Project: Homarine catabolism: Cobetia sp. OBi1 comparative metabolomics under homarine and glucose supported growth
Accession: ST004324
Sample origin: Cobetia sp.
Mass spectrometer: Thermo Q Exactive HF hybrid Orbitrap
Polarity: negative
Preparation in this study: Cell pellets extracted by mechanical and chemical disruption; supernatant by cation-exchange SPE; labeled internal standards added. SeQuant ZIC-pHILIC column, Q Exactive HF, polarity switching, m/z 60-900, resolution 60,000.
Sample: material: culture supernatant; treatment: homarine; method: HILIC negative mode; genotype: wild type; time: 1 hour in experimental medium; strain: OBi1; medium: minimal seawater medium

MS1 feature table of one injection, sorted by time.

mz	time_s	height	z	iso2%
68.024	1282	6.4e4	-	-
124.040	1282	6.0e4	-	-
154.959	1282	5.6e4	-	-
165.041	1283	6.3e4	-	-
174.974	1284	8.1e4	-	-
93.000	1284	7.1e4	-	-
224.038	1284	7.0e4	-	-
147.031	1284	6.9e4	-	-
184.063	1285	1.1e5	-	-
137.046	1285	8.9e4	-	-
61.001	1287	2.9e5	-	-
157.011	1288	1.7e5	-	-
146.024	1289	7.2e4	-	-
92.033	1289	6.0e4	-	-
136.948	1289	4.9e4	-	-
61.036	1289	9.2e4	-	-
82.960	1289	7.3e4	-	-
338.897	1289	6.8e4	-	-
212.238	1289	5.8e4	-	-
61.017	1290	2.4e5	-	-
227.124	1290	9.2e4	-	-
123.998	1290	4.7e4	-	-
165.019	1291	8.4e4	-	-
250.948	1292	9.8e4	-	-
158.016	1294	9.3e4	-	-
152.035	1294	6.0e4	-	-
124.040	1295	9.7e4	-	-
169.051	1295	9.5e4	-	-
207.089	1295	6.8e4	-	-
158.047	1296	8.3e4	-	-
115.003	1296	7.4e4	-	-
154.959	1296	6.9e4	-	-
173.046	1297	2.9e5	-	-
161.046	1297	2.2e5	-	-
135.056	1297	1.8e5	-	-
191.094	1297	1.4e5	-	-
225.089	1297	1.2e5	-	-
132.020	1297	1.2e5	-	-
104.024	1297	1.1e5	-	-
127.014	1297	9.4e4	-	-
